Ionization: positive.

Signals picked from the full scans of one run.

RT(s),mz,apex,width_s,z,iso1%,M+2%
965,102.126,1.5e1,21,-,-,-
965,223.989,9.1e0,9,-,-,-
966,139.991,1.0e1,11,-,-,-
967,526.431,1.8e1,17,-,-,-
967,282.276,1.4e1,12,-,-,-
967,256.264,1.0e1,8,-,-,-
967,498.405,7.1e0,7,-,-,-
967,141.959,6.6e0,7,-,-,-
968,124.084,7.1e0,7,-,-,-
968,409.922,4.1e0,9,-,-,-
969,482.408,1.6e1,7,-,-,-
969,245.881,1.5e1,14,1,27,-
969,136.022,8.6e0,5,-,-,-
969,686.183,5.1e0,7,-,-,-
969,488.344,3.1e0,9,-,-,-
970,319.289,1.1e1,3,-,-,-
971,438.373,1.0e1,15,-,-,-
971,284.902,6.1e0,8,-,-,-
972,106.906,1.0e1,29,-,-,-
972,112.085,6.1e0,16,-,-,-
972,179.069,3.0e0,10,-,-,-
973,111.020,1.5e1,6,-,-,-
973,100.012,1.2e1,5,-,-,-
973,440.361,1.1e1,15,-,-,-
973,291.257,1.0e1,6,-,-,-
973,716.567,6.1e0,7,-,-,-
973,101.505,4.3e0,8,-,-,-
973,678.266,3.0e0,8,-,-,-
974,482.821,5.1e0,10,-,-,-
974,449.349,2.0e0,6,-,-,-
975,355.290,7.1e0,5,-,-,-
975,366.321,7.1e0,11,-,-,-
975,309.224,5.1e0,8,-,-,-
975,101.031,4.1e0,17,-,-,-
976,112.014,6.1e0,8,-,-,-
976,124.093,6.1e0,8,-,-,-
976,247.874,3.0e0,8,-,-,-
977,142.099,1.6e1,17,-,-,-
977,103.958,1.2e1,24,-,-,-
977,111.016,1.2e1,8,-,-,-
977,145.959,9.7e0,10,-,-,-
977,103.087,6.7e0,23,-,-,-
978,144.981,1.6e1,22,-,-,-
978,195.128,7.2e0,3,-,-,-
978,174.132,4.1e0,15,-,-,-
978,101.553,2.0e0,8,-,-,-
979,639.270,6.1e0,5,-,-,-
979,188.961,2.0e0,6,-,-,-
979,445.111,2.0e0,7,-,-,-
980,108.910,1.2e1,10,-,-,-
980,482.403,5.5e0,6,-,-,-
981,244.883,9.1e0,24,-,-,-
981,101.007,8.1e0,5,-,-,-
981,219.169,4.1e0,6,-,-,-
981,423.320,3.0e0,6,-,-,-
982,512.408,3.0e0,8,-,-,-
984,101.968,9.1e0,7,-,-,-
985,144.983,1.9e1,8,-,-,-
985,228.197,1.2e1,13,-,-,-
985,105.956,9.7e0,24,-,-,-
985,187.126,8.1e0,11,-,-,-
985,112.018,2.0e0,7,-,-,-
986,146.979,1.3e1,6,-,-,-
986,149.025,1.0e1,10,-,-,-
986,124.088,1.0e1,12,-,-,-
986,246.881,4.1e0,6,-,-,-
986,130.159,3.0e0,13,-,-,-
986,129.098,2.0e0,10,-,-,-
987,115.963,1.2e1,23,-,-,-
987,236.166,9.1e0,6,-,-,-
987,171.098,4.1e0,8,-,-,-
987,120.052,4.1e0,7,-,-,-
988,117.966,2.0e0,6,-,-,-
989,536.181,8.9e0,9,-,-,-
990,243.879,1.8e1,9,-,-,-
990,102.129,1.5e1,19,-,-,-
991,338.339,1.2e1,9,-,-,-
991,526.435,9.1e0,5,-,-,-
991,103.085,6.1e0,16,-,-,-
991,172.987,3.0e0,8,-,-,-
991,108.083,2.0e0,9,-,-,-
992,454.395,2.0e0,6,-,-,-
993,170.093,2.0e1,17,-,-,-
993,108.906,1.1e1,3,-,-,-
994,143.958,1.7e1,21,-,-,-
994,139.993,9.7e0,6,-,-,-
997,142.099,1.3e1,21,-,-,-
997,145.956,8.1e0,11,-,-,-
997,112.084,5.1e0,15,-,-,-
999,111.015,8.6e0,10,-,-,-
999,136.022,5.1e0,20,-,-,-
1000,149.023,2.0e1,5,-,-,-
1001,115.962,5.1e0,5,-,-,-
1002,371.319,9.1e0,6,-,-,-
1002,105.955,6.9e0,15,-,-,-
1002,453.777,6.1e0,4,-,-,-
1002,100.011,4.1e0,8,-,-,-
1002,142.987,3.0e0,8,-,-,-
1004,120.057,1.0e1,8,-,-,-
1008,147.938,2.0e1,7,-,-,-
1011,243.886,9.5e0,4,-,-,-
1013,208.965,2.0e0,8,-,-,-
1016,236.167,3.0e0,6,-,-,-
1018,144.981,1.2e1,10,-,-,-
1019,171.146,1.0e1,6,-,-,-
1019,106.904,8.1e0,6,-,-,-
1020,195.123,4.1e0,5,-,-,-
1022,193.154,1.9e1,5,-,-,-
1022,175.143,1.2e1,10,-,-,-
1022,211.164,7.1e0,9,-,-,-
1023,102.128,1.6e1,14,-,-,-
1025,144.986,1.4e1,11,-,-,-
1026,146.985,6.1e0,8,-,-,-
1026,103.090,6.1e0,12,-,-,-
1026,111.015,5.4e0,10,-,-,-
1028,149.932,1.8e1,28,-,-,-
1029,112.084,6.1e0,8,-,-,-
1030,146.980,1.2e1,8,-,-,-
1031,144.983,2.2e1,18,-,-,-
1031,536.156,1.1e1,9,-,-,-
1031,182.195,4.1e0,8,-,-,-
1037,146.983,7.1e0,14,-,-,-
1037,101.005,2.0e0,6,-,-,-
1038,453.773,9.1e0,9,-,-,-
1039,147.931,2.1e1,8,-,-,-
1039,234.960,8.1e0,6,-,-,-
1039,261.062,3.0e0,9,-,-,-
1041,106.906,9.1e0,7,-,-,-
1044,217.099,3.0e0,6,-,-,-
1044,100.073,2.0e0,10,-,-,-
1045,261.062,3.0e0,9,-,-,-
1047,236.965,1.0e1,9,-,-,-
1047,120.055,5.1e0,13,-,-,-
1048,170.098,6.1e0,11,-,-,-
1048,105.956,6.1e0,9,-,-,-
1048,528.429,2.0e0,7,-,-,-
1049,103.956,1.3e1,13,-,-,-
1049,187.130,4.1e0,10,-,-,-
1052,124.088,3.0e0,4,-,-,-
1053,147.935,1.9e1,9,-,-,-
1054,105.952,4.1e0,7,-,-,-
1055,103.136,5.1e0,12,-,-,-
1056,112.089,2.1e1,8,-,-,-
1056,482.821,6.1e0,14,-,-,-
1056,182.190,5.6e0,9,-,-,-
1057,234.962,1.1e1,15,-,-,-
1059,236.958,1.4e1,8,-,-,-
1060,684.195,1.5e1,9,-,-,-
1060,122.054,4.1e0,9,-,-,-
1060,143.960,3.0e0,6,-,-,-
1060,577.369,3.0e0,9,-,-,-
1061,313.232,1.5e1,9,-,-,-
1061,1004.253,1.2e1,6,-,-,-
1061,406.328,7.1e0,8,-,-,-
1061,111.089,6.1e0,7,-,-,-
1062,445.308,1.7e1,6,-,-,-
1062,536.172,1.3e1,8,-,-,-
1062,264.924,7.6e0,7,-,-,-
1062,619.444,7.1e0,5,-,-,-
1062,120.056,7.1e0,11,-,-,-
1062,487.346,7.1e0,7,-,-,-
1062,108.907,5.1e0,6,-,-,-
1062,128.953,5.1e0,6,-,-,-
1062,620.457,4.1e0,5,-,-,-
1063,401.282,1.3e1,9,-,-,-
1063,254.948,8.1e0,5,-,-,-
1064,371.264,9.1e0,6,-,-,-
1064,750.769,4.1e0,6,-,-,-
1072,195.993,2.0e1,7,-,-,-
1073,213.890,2.1e1,10,-,-,-
1073,127.456,1.5e1,7,-,-,-
1074,318.794,2.0e1,10,-,-,-
1075,204.972,2.0e1,16,-,-,-
1075,509.706,1.8e1,8,-,-,-
1076,598.644,1.7e1,11,-,-,-
1077,640.602,2.1e1,8,-,-,-
1077,710.546,1.4e1,6,-,-,-
1078,176.971,2.1e1,10,-,-,-
1079,641.601,1.9e1,6,-,-,-
1079,671.584,1.7e1,6,-,-,-
1080,636.620,1.7e1,9,-,-,-
1080,644.594,1.6e1,11,-,-,-
1080,782.492,1.6e1,10,-,-,-
1081,814.475,2.1e1,6,-,-,-
1081,274.861,1.8e1,10,-,-,-
1081,524.683,1.7e1,9,-,-,-
1081,481.692,1.7e1,8,-,-,-
1081,799.480,1.2e1,6,-,-,-
1082,709.549,1.7e1,11,-,-,-
1082,518.667,1.7e1,6,-,-,-
1082,786.476,1.6e1,4,-,-,-
1083,828.469,1.7e1,8,-,-,-
1083,171.974,1.5e1,7,-,-,-
1083,662.567,1.4e1,6,-,-,-
1086,520.671,2.1e1,9,-,-,-
1086,759.508,1.2e1,9,-,-,-
1087,521.680,1.7e1,9,-,-,-
1087,552.634,1.1e1,8,-,-,-
1088,543.648,1.7e1,11,-,-,-
1088,398.740,1.7e1,7,-,-,-
